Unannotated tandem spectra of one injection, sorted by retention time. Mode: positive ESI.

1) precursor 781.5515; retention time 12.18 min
184.072 = 8
254.152 = 18
272.164 = 16
273.146 = 7
282.148 = 25
300.158 = 46
318.171 = 33
319.157 = 8
328.154 = 31
346.164 = 100
347.165 = 13
364.176 = 24
420.239 = 26
481.252 = 7
493.345 = 7
532.360 = 9
554.347 = 10
592.393 = 20
610.394 = 9
614.369 = 21
666.468 = 34
670.433 = 13
674.388 = 12
704.511 = 9
726.489 = 64
727.491 = 8
779.573 = 17
781.549 = 38

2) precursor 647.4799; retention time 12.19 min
108.086 = 6
109.100 = 7
171.061 = 7
175.127 = 9
190.121 = 5
200.099 = 6
214.120 = 7
214.164 = 7
224.109 = 7
230.124 = 8
233.075 = 8
269.232 = 7
297.105 = 8
317.207 = 11
325.220 = 8
357.243 = 9
390.247 = 11
391.256 = 7
463.316 = 10
464.310 = 12
517.302 = 7
536.323 = 8
644.465 = 7
644.543 = 14
645.368 = 5
645.473 = 20
645.487 = 22
647.484 = 100

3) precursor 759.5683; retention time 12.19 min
150.098 = 4
184.074 = 5
207.134 = 5
245.151 = 6
254.281 = 4
273.166 = 5
305.153 = 6
345.228 = 4
346.164 = 10
348.375 = 4
364.178 = 5
376.208 = 5
413.371 = 5
419.253 = 5
420.242 = 9
489.328 = 4
518.303 = 4
535.325 = 7
536.317 = 5
570.398 = 7
586.733 = 5
592.390 = 9
647.445 = 4
648.453 = 9
756.591 = 6
757.372 = 4
757.555 = 5
759.572 = 100

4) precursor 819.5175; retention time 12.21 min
146.118 = 43
147.130 = 8
221.087 = 8
233.116 = 7
259.095 = 14
277.115 = 9
285.110 = 9
305.097 = 8
321.137 = 9
323.112 = 10
347.155 = 8
367.127 = 10
475.230 = 7
476.264 = 10
519.368 = 15
592.320 = 9
647.370 = 18
648.390 = 11
699.489 = 10
707.393 = 8
756.535 = 13
757.523 = 10
759.497 = 27
760.508 = 13
816.389 = 7
816.563 = 42
817.566 = 16
819.524 = 100

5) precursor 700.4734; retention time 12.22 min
228.136 = 5
246.149 = 4
256.133 = 9
257.138 = 2
274.145 = 7
275.147 = 2
284.128 = 1
292.154 = 6
293.155 = 1
302.139 = 9
303.142 = 2
317.174 = 1
320.150 = 23
321.153 = 6
416.205 = 5
417.205 = 2
445.256 = 3
472.266 = 2
476.230 = 1
528.330 = 13
529.331 = 6
584.393 = 2
588.349 = 8
589.356 = 4
640.455 = 20
641.457 = 7
642.457 = 2
700.478 = 100

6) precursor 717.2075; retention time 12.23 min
530.236 = 6
549.278 = 10
558.271 = 9
565.132 = 8
585.247 = 9
586.255 = 11
587.246 = 8
599.140 = 7
609.184 = 6
637.182 = 26
638.177 = 17
638.262 = 8
639.180 = 25
640.178 = 25
658.477 = 10
665.175 = 18
666.175 = 11
667.177 = 33
668.168 = 8
697.202 = 20
698.206 = 17
699.203 = 31
700.205 = 25
701.202 = 7
713.562 = 6
714.167 = 6
715.213 = 60
717.209 = 100

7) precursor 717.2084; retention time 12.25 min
182.081 = 22
211.066 = 25
264.257 = 16
300.104 = 24
434.213 = 17
476.224 = 18
492.259 = 16
506.364 = 20
547.339 = 16
566.148 = 23
584.177 = 16
607.346 = 16
637.187 = 61
639.177 = 19
641.172 = 17
648.496 = 18
658.464 = 49
665.177 = 21
666.175 = 23
667.174 = 26
697.194 = 34
698.194 = 36
699.210 = 30
700.199 = 34
714.493 = 16
715.208 = 67
715.293 = 36
717.209 = 100

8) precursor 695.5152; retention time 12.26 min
216.100 = 17
228.139 = 30
229.123 = 20
246.149 = 41
256.133 = 54
257.134 = 13
274.142 = 54
284.124 = 13
292.155 = 22
302.138 = 33
320.149 = 93
321.154 = 19
394.222 = 19
416.204 = 35
445.262 = 16
472.274 = 12
480.245 = 11
506.346 = 29
507.352 = 15
528.330 = 62
588.349 = 62
619.481 = 11
636.488 = 19
637.474 = 15
640.454 = 100
644.422 = 12
653.322 = 12
692.516 = 12

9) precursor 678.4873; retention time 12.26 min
173.059 = 12
187.073 = 11
201.128 = 16
228.141 = 23
229.122 = 15
230.146 = 11
246.149 = 25
247.147 = 18
251.133 = 9
256.133 = 43
257.111 = 11
274.143 = 34
284.126 = 10
292.153 = 26
293.160 = 14
302.136 = 14
320.148 = 100
321.150 = 17
376.211 = 32
377.212 = 11
395.225 = 12
432.274 = 11
450.305 = 10
506.345 = 47
507.350 = 10
519.363 = 29
562.411 = 10
675.467 = 13

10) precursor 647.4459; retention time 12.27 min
161.096 = 1
182.060 = 1
221.206 = 1
233.079 = 1
235.123 = 1
293.060 = 2
311.077 = 2
316.191 = 1
362.200 = 1
388.230 = 1
405.186 = 3
406.193 = 1
423.199 = 8
424.205 = 2
425.202 = 1
507.319 = 1
517.312 = 1
518.324 = 1
518.401 = 1
535.324 = 24
536.326 = 7
537.333 = 2
548.390 = 1
644.543 = 1
645.415 = 1
645.472 = 2
645.557 = 3
647.450 = 100

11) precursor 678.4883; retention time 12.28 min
187.072 = 10
190.120 = 10
201.128 = 15
228.136 = 18
229.141 = 10
231.157 = 13
246.148 = 17
247.150 = 15
256.130 = 27
274.148 = 26
275.139 = 11
279.134 = 10
292.150 = 21
302.136 = 10
320.149 = 100
321.154 = 11
327.163 = 11
376.212 = 30
391.259 = 10
395.224 = 11
465.334 = 19
506.352 = 14
519.367 = 17
549.400 = 10
562.407 = 18
635.449 = 12
675.468 = 13
676.304 = 10

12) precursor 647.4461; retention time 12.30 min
147.115 = 1
234.149 = 1
279.087 = 1
293.066 = 1
297.092 = 2
300.290 = 1
309.264 = 1
311.077 = 2
326.266 = 1
362.195 = 1
390.258 = 1
405.187 = 4
406.195 = 1
423.198 = 12
424.202 = 3
425.210 = 1
517.312 = 2
518.314 = 2
534.333 = 1
535.323 = 28
536.325 = 9
537.332 = 2
626.533 = 1
644.545 = 2
645.444 = 1
645.494 = 1
645.546 = 1
647.449 = 100

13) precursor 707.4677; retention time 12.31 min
118.126 = 18
185.167 = 9
189.090 = 17
207.102 = 12
215.070 = 13
219.102 = 12
233.081 = 14
235.091 = 19
236.103 = 11
236.147 = 12
253.069 = 11
279.086 = 35
297.096 = 37
336.150 = 11
346.157 = 10
351.164 = 8
352.141 = 11
409.221 = 16
427.234 = 9
521.285 = 8
539.353 = 18
576.441 = 9
578.394 = 9
596.364 = 12
669.432 = 10
703.509 = 20
705.457 = 43
707.469 = 100

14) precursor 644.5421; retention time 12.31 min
135.078 = 11
163.081 = 12
179.073 = 10
181.047 = 14
207.061 = 17
253.073 = 42
254.077 = 14
271.079 = 24
311.075 = 17
326.270 = 12
347.275 = 17
383.204 = 36
390.246 = 29
391.257 = 10
405.189 = 26
423.200 = 94
495.353 = 9
496.342 = 15
517.310 = 21
518.323 = 10
535.321 = 100
536.327 = 27
606.292 = 9
625.467 = 9
626.529 = 13
626.565 = 13
642.586 = 13
644.543 = 33

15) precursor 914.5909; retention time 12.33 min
480.247 = 10
481.252 = 9
503.244 = 22
504.249 = 8
520.245 = 10
521.253 = 18
547.232 = 11
551.267 = 69
552.271 = 75
553.277 = 21
565.243 = 38
566.245 = 19
579.261 = 100
580.265 = 33
581.267 = 15
606.245 = 23
607.252 = 67
608.256 = 21
639.279 = 99
640.280 = 30
799.557 = 16
800.559 = 16
830.573 = 14
831.578 = 11
858.555 = 11
885.560 = 26
886.561 = 12
914.598 = 44

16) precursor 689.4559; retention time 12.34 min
149.134 = 7
166.084 = 7
187.119 = 7
210.071 = 7
251.095 = 9
263.125 = 9
276.120 = 12
281.129 = 5
294.134 = 7
309.132 = 13
310.142 = 8
350.196 = 13
409.160 = 13
483.366 = 6
501.350 = 7
514.311 = 8
517.330 = 7
577.329 = 17
600.464 = 8
642.444 = 6
653.321 = 7
674.524 = 8
685.519 = 5
686.119 = 6
686.454 = 15
687.479 = 9
687.531 = 19
689.454 = 100

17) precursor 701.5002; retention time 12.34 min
228.133 = 6
246.146 = 7
247.132 = 5
256.132 = 8
274.141 = 13
306.201 = 4
320.149 = 15
361.230 = 4
376.179 = 6
459.319 = 23
460.323 = 13
487.318 = 5
488.300 = 7
489.302 = 6
505.335 = 4
506.325 = 4
528.328 = 7
529.330 = 5
588.362 = 4
589.378 = 16
590.383 = 4
591.390 = 6
640.448 = 6
641.456 = 5
698.500 = 4
698.982 = 4
699.540 = 8
701.504 = 100

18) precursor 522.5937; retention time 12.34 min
119.086 = 3
191.169 = 2
195.075 = 2
198.001 = 3
270.319 = 5
284.254 = 3
296.332 = 3
298.350 = 4
471.364 = 2
482.203 = 2
484.204 = 2
502.451 = 1
519.362 = 10
520.367 = 6
520.513 = 2
520.583 = 2
522.597 = 100

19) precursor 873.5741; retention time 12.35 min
190.121 = 11
284.165 = 6
286.145 = 7
321.184 = 11
327.185 = 8
328.185 = 8
354.171 = 12
372.174 = 10
390.194 = 16
401.262 = 11
405.228 = 6
423.242 = 6
433.233 = 9
434.130 = 7
445.296 = 7
463.305 = 9
464.301 = 11
465.266 = 7
489.280 = 7
507.317 = 6
731.555 = 8
754.537 = 7
791.572 = 9
813.563 = 40
814.555 = 15
815.560 = 8
871.565 = 8
873.583 = 100

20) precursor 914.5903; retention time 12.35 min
259.168 = 10
480.248 = 8
503.241 = 21
504.246 = 8
520.245 = 9
521.253 = 11
547.233 = 12
551.265 = 62
552.270 = 74
553.274 = 36
565.243 = 38
566.243 = 9
567.233 = 9
579.259 = 100
580.264 = 39
606.249 = 18
607.253 = 47
608.256 = 26
639.279 = 70
640.282 = 28
641.287 = 12
682.435 = 7
799.542 = 9
800.547 = 8
830.581 = 7
885.546 = 25
886.556 = 15
914.592 = 32

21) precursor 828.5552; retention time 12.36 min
146.114 = 14
203.105 = 7
224.096 = 7
233.111 = 7
286.051 = 8
291.234 = 8
329.249 = 8
344.233 = 7
349.351 = 7
368.174 = 10
379.102 = 6
401.268 = 6
463.304 = 10
468.229 = 5
481.250 = 11
526.323 = 9
656.427 = 11
698.424 = 6
714.434 = 6
717.463 = 6
759.589 = 8
768.529 = 10
769.546 = 14
780.642 = 7
811.502 = 8
812.628 = 5
826.462 = 7
828.557 = 100

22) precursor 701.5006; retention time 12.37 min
203.146 = 4
229.133 = 5
247.133 = 9
256.134 = 13
257.134 = 5
274.142 = 17
302.139 = 8
320.148 = 27
321.157 = 5
376.214 = 5
432.238 = 6
459.319 = 14
460.308 = 13
461.330 = 5
488.306 = 12
489.288 = 4
504.259 = 5
505.316 = 6
506.326 = 6
517.363 = 5
528.330 = 6
589.380 = 19
590.380 = 8
640.450 = 11
641.445 = 6
663.388 = 5
699.536 = 7
701.506 = 100

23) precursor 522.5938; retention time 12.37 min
200.000 = 3
207.997 = 2
209.991 = 2
270.312 = 8
298.348 = 9
307.275 = 3
407.238 = 2
482.214 = 4
506.489 = 3
519.370 = 19
519.478 = 3
520.369 = 17
520.447 = 2
520.623 = 2
522.596 = 100

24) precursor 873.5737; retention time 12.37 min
303.168 = 10
314.140 = 7
326.174 = 9
332.149 = 7
350.167 = 7
354.174 = 13
373.182 = 7
377.240 = 8
390.194 = 7
401.260 = 9
405.245 = 7
423.261 = 13
446.243 = 7
463.310 = 7
507.320 = 12
517.354 = 8
619.432 = 6
641.422 = 6
679.452 = 8
701.428 = 7
791.571 = 6
813.563 = 30
814.563 = 24
815.559 = 11
835.634 = 6
855.520 = 7
856.558 = 10
873.582 = 100

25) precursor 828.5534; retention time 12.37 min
146.117 = 21
147.115 = 7
184.071 = 9
230.173 = 5
247.207 = 10
289.109 = 5
318.128 = 8
328.196 = 5
374.151 = 5
379.107 = 9
401.274 = 5
413.276 = 5
544.296 = 7
571.469 = 4
656.418 = 17
657.417 = 4
664.415 = 4
699.420 = 5
716.432 = 4
717.445 = 7
718.413 = 5
768.542 = 16
769.544 = 11
824.550 = 8
826.590 = 6
826.644 = 7
828.557 = 100

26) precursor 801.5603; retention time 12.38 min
124.092 = 8
211.090 = 8
230.151 = 8
241.082 = 8
246.142 = 7
259.093 = 13
259.127 = 8
291.086 = 8
305.102 = 10
309.092 = 7
311.112 = 10
323.108 = 9
324.113 = 8
333.102 = 9
351.109 = 9
368.178 = 7
439.238 = 9
463.223 = 7
625.437 = 10
633.357 = 13
635.300 = 10
741.529 = 7
743.546 = 11
745.478 = 11
747.497 = 7
798.573 = 14
799.542 = 36
801.567 = 100

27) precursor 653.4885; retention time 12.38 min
107.083 = 5
135.077 = 7
142.091 = 8
187.151 = 7
189.097 = 7
205.080 = 13
215.073 = 6
261.079 = 11
279.088 = 12
297.099 = 8
313.168 = 6
344.191 = 6
362.195 = 5
365.279 = 8
369.345 = 8
392.281 = 5
418.262 = 7
431.130 = 5
438.288 = 5
486.289 = 14
539.357 = 8
649.459 = 12
649.597 = 16
650.463 = 25
650.597 = 18
651.461 = 15
651.612 = 7
653.494 = 100

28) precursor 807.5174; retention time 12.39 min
128.108 = 9
146.116 = 15
247.095 = 13
248.096 = 9
265.106 = 14
275.094 = 13
287.130 = 12
293.101 = 22
293.176 = 10
302.175 = 12
305.101 = 13
305.150 = 8
309.095 = 14
311.110 = 17
351.108 = 19
367.173 = 14
374.162 = 10
392.176 = 11
635.382 = 9
693.372 = 11
745.483 = 25
746.489 = 18
747.504 = 32
748.506 = 18
803.529 = 11
805.509 = 58
805.589 = 9
807.518 = 100

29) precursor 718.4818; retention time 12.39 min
146.119 = 6
176.111 = 8
283.092 = 8
283.115 = 7
290.178 = 6
319.257 = 7
348.140 = 9
372.219 = 10
383.210 = 6
394.219 = 13
434.209 = 6
446.331 = 8
502.348 = 6
524.346 = 15
546.344 = 9
605.389 = 8
629.281 = 9
636.475 = 10
658.459 = 17
659.466 = 17
660.444 = 10
688.501 = 10
700.478 = 7
715.285 = 7
715.525 = 11
716.510 = 19
716.565 = 12
718.487 = 100

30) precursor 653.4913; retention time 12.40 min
146.121 = 10
151.035 = 8
155.112 = 6
181.167 = 5
183.121 = 6
279.082 = 10
297.098 = 18
306.136 = 5
316.185 = 9
371.245 = 7
372.236 = 5
385.195 = 6
405.287 = 6
409.224 = 8
459.274 = 4
486.293 = 8
507.196 = 6
595.249 = 7
608.527 = 6
649.451 = 12
649.598 = 10
650.464 = 19
650.519 = 5
650.593 = 13
651.468 = 10
651.547 = 6
651.607 = 6
653.493 = 100

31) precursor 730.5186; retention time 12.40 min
205.081 = 16
233.079 = 36
251.092 = 14
279.086 = 56
297.099 = 26
302.175 = 16
364.102 = 11
417.290 = 12
427.225 = 15
449.214 = 25
486.245 = 11
504.261 = 12
506.276 = 14
509.231 = 12
561.340 = 52
562.336 = 19
600.378 = 18
618.384 = 14
621.358 = 40
622.360 = 32
652.484 = 12
673.464 = 100
674.464 = 39
675.470 = 16
727.392 = 12
727.518 = 23
728.497 = 43
730.523 = 89

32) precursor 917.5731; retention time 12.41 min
480.251 = 5
503.242 = 10
521.250 = 17
547.230 = 5
551.263 = 48
552.271 = 55
553.273 = 16
565.243 = 18
566.244 = 9
579.258 = 51
580.266 = 24
581.269 = 7
606.247 = 13
607.253 = 37
608.255 = 9
609.260 = 5
639.279 = 39
640.284 = 24
641.290 = 7
799.546 = 5
830.570 = 6
831.571 = 5
855.583 = 4
885.555 = 10
886.550 = 7
914.597 = 17
915.601 = 16
917.577 = 100

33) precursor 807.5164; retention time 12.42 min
146.117 = 7
247.096 = 10
259.093 = 8
265.107 = 7
273.066 = 8
277.163 = 10
284.167 = 6
291.093 = 7
293.103 = 17
311.113 = 11
328.153 = 9
361.155 = 8
374.155 = 6
392.164 = 6
575.364 = 7
624.428 = 6
635.372 = 8
636.370 = 6
687.486 = 7
689.495 = 7
695.398 = 6
701.433 = 6
745.492 = 9
747.500 = 8
749.498 = 7
803.546 = 9
805.506 = 41
807.518 = 100

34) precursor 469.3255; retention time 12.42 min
203.164 = 8
213.081 = 6
329.180 = 9
426.325 = 11
449.466 = 7
466.489 = 6
467.235 = 6
467.299 = 7
467.371 = 19
467.532 = 5
469.329 = 100

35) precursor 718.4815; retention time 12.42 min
121.034 = 8
193.087 = 12
220.072 = 9
221.077 = 9
247.058 = 18
331.146 = 9
348.137 = 16
348.200 = 11
349.199 = 8
372.210 = 11
502.343 = 8
506.339 = 16
511.338 = 8
524.355 = 12
547.333 = 12
607.349 = 15
608.370 = 9
628.273 = 11
655.477 = 9
658.465 = 23
659.469 = 10
688.489 = 9
715.285 = 17
715.480 = 12
715.528 = 17
715.576 = 12
716.511 = 29
718.484 = 100

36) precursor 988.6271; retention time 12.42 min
157.102 = 6
174.127 = 6
305.173 = 6
311.127 = 6
313.144 = 7
329.143 = 7
340.197 = 7
347.148 = 9
368.181 = 6
375.142 = 7
393.164 = 11
402.202 = 6
404.209 = 7
414.193 = 11
432.201 = 32
433.198 = 7
455.202 = 7
474.185 = 7
734.455 = 6
875.556 = 7
926.593 = 6
928.611 = 13
929.625 = 8
931.598 = 6
984.674 = 9
985.629 = 12
986.624 = 35
988.629 = 100

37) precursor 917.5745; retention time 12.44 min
480.256 = 6
503.244 = 9
504.246 = 4
521.254 = 10
547.231 = 4
551.264 = 56
552.269 = 43
553.274 = 17
554.282 = 4
565.243 = 21
566.244 = 12
579.257 = 39
580.261 = 21
581.265 = 4
606.246 = 8
607.253 = 22
608.252 = 12
639.278 = 52
640.283 = 18
641.292 = 7
800.548 = 4
831.563 = 5
854.574 = 4
885.546 = 8
886.550 = 7
914.594 = 16
915.601 = 12
917.578 = 100

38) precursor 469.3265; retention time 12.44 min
107.046 = 5
141.163 = 5
244.048 = 3
282.115 = 5
318.000 = 10
329.159 = 3
466.222 = 8
466.528 = 4
467.298 = 6
467.368 = 12
469.327 = 100

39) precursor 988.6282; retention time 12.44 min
195.124 = 4
350.169 = 5
371.225 = 5
375.140 = 6
386.197 = 5
388.169 = 5
393.153 = 9
401.201 = 5
404.215 = 5
414.183 = 6
432.198 = 9
434.220 = 4
435.157 = 6
543.401 = 5
565.301 = 5
868.592 = 5
872.546 = 5
925.599 = 7
926.594 = 6
928.604 = 11
929.608 = 7
930.593 = 7
931.579 = 4
984.675 = 9
985.629 = 20
986.619 = 25
986.740 = 5
988.633 = 100

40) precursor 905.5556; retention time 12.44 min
122.095 = 8
285.112 = 13
303.126 = 13
321.133 = 9
331.119 = 11
340.195 = 7
342.175 = 7
349.128 = 34
358.205 = 7
360.190 = 8
367.138 = 10
388.161 = 8
406.185 = 9
423.206 = 7
731.539 = 8
733.402 = 9
733.513 = 7
789.462 = 11
794.459 = 7
842.567 = 10
843.566 = 12
845.538 = 14
846.548 = 10
847.532 = 10
901.597 = 12
902.592 = 64
903.599 = 41
905.561 = 100

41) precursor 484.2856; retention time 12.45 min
151.147 = 7
280.094 = 9
301.219 = 10
314.076 = 6
329.212 = 8
383.378 = 8
447.368 = 9
467.466 = 6
481.268 = 13
481.365 = 10
481.474 = 9
481.572 = 6
482.263 = 7
482.365 = 6
484.289 = 100

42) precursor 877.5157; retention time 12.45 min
114.093 = 8
178.080 = 8
219.155 = 7
301.985 = 8
303.166 = 13
321.172 = 8
345.196 = 8
350.167 = 12
358.160 = 8
419.277 = 12
420.275 = 9
421.189 = 7
445.292 = 10
461.293 = 9
463.302 = 19
485.258 = 9
507.331 = 14
525.257 = 9
559.255 = 12
569.270 = 8
814.557 = 8
815.566 = 8
817.589 = 7
873.576 = 30
874.585 = 30
875.167 = 8
875.704 = 7
877.520 = 100

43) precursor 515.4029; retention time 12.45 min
109.074 = 5
134.071 = 4
157.099 = 3
169.091 = 4
173.124 = 3
193.119 = 78
194.123 = 8
195.063 = 4
195.130 = 3
207.174 = 4
227.017 = 3
237.110 = 59
238.111 = 8
239.120 = 3
321.999 = 4
471.407 = 5
472.160 = 4
472.419 = 2
513.250 = 3
513.417 = 6
513.810 = 4
515.405 = 100

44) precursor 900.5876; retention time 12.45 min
147.113 = 16
285.111 = 24
303.122 = 16
331.118 = 20
342.171 = 20
349.128 = 43
388.163 = 33
389.181 = 14
406.184 = 20
423.196 = 13
591.255 = 12
609.278 = 12
629.227 = 12
731.488 = 14
786.531 = 12
787.465 = 13
790.467 = 15
839.569 = 22
840.565 = 30
841.599 = 15
842.583 = 17
843.582 = 12
845.521 = 23
879.656 = 12
897.510 = 14
897.621 = 22
898.617 = 29
900.589 = 100

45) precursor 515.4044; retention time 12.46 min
135.028 = 2
141.097 = 1
149.094 = 2
151.073 = 1
172.118 = 3
175.086 = 2
175.116 = 2
189.168 = 1
193.120 = 55
194.123 = 9
195.126 = 1
196.127 = 1
199.123 = 3
237.109 = 55
238.114 = 10
256.051 = 2
304.257 = 3
320.011 = 1
321.005 = 2
413.373 = 1
471.421 = 1
472.189 = 1
472.428 = 2
512.509 = 1
513.304 = 1
513.415 = 2
513.505 = 2
515.407 = 100

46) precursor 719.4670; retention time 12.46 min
205.160 = 3
221.077 = 5
247.065 = 3
258.145 = 3
265.074 = 8
267.086 = 3
268.100 = 6
274.147 = 3
335.218 = 7
348.144 = 5
349.141 = 4
472.224 = 3
547.325 = 5
557.362 = 3
600.236 = 4
607.342 = 10
610.356 = 4
629.288 = 4
630.267 = 4
663.408 = 5
664.408 = 5
715.283 = 7
715.494 = 4
716.299 = 6
716.531 = 7
717.276 = 8
717.491 = 5
719.470 = 100

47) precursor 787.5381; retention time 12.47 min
257.076 = 4
265.106 = 8
267.204 = 4
296.164 = 4
305.148 = 5
306.138 = 5
323.161 = 10
359.223 = 6
361.213 = 7
379.230 = 6
389.279 = 4
435.291 = 5
463.211 = 5
463.333 = 4
481.245 = 5
481.298 = 6
547.355 = 4
593.409 = 11
615.398 = 4
705.539 = 15
706.544 = 5
727.525 = 23
728.524 = 10
729.516 = 6
784.199 = 5
785.208 = 7
785.550 = 4
787.542 = 100

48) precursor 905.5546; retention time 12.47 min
257.116 = 8
285.112 = 11
303.121 = 14
309.138 = 6
310.131 = 7
321.135 = 10
331.115 = 7
342.176 = 7
349.128 = 31
350.131 = 7
359.181 = 9
367.134 = 11
368.139 = 7
388.172 = 7
406.184 = 6
418.173 = 7
423.199 = 12
558.288 = 6
789.454 = 9
793.448 = 6
842.575 = 6
843.577 = 8
845.540 = 14
846.544 = 6
901.596 = 8
902.595 = 64
903.601 = 38
905.561 = 100

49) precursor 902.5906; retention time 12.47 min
232.119 = 5
275.127 = 8
285.112 = 10
303.123 = 10
303.165 = 7
321.135 = 5
331.118 = 12
342.172 = 6
349.127 = 24
350.134 = 7
360.173 = 7
367.140 = 14
377.210 = 5
388.174 = 6
406.185 = 13
479.254 = 6
607.254 = 8
785.505 = 6
839.578 = 8
840.568 = 9
841.569 = 6
842.575 = 11
845.537 = 9
846.546 = 8
899.500 = 8
899.596 = 39
900.586 = 45
902.593 = 100

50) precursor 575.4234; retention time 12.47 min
146.115 = 10
194.120 = 6
197.119 = 4
237.141 = 8
295.185 = 17
296.189 = 6
324.251 = 5
533.363 = 4
556.488 = 4
557.503 = 4
560.544 = 6
561.516 = 6
572.408 = 5
572.470 = 5
572.548 = 4
573.411 = 9
573.892 = 5
575.427 = 100

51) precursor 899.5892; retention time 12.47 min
286.175 = 8
303.123 = 10
322.189 = 6
330.170 = 7
332.180 = 7
349.128 = 14
359.204 = 7
363.181 = 6
370.164 = 15
375.190 = 9
388.180 = 12
405.178 = 7
406.185 = 13
421.187 = 6
536.332 = 6
538.250 = 7
591.251 = 7
727.482 = 5
839.576 = 23
840.561 = 11
841.567 = 10
842.574 = 22
843.568 = 11
895.578 = 8
896.613 = 7
897.484 = 8
897.620 = 8
899.596 = 100

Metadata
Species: Cyanobacteria
Mass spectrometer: maXis
Preparation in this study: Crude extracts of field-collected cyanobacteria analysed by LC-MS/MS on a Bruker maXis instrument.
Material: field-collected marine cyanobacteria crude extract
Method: maXis LC-MS/MS
Study: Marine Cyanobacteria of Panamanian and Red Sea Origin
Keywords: cyanobacteria
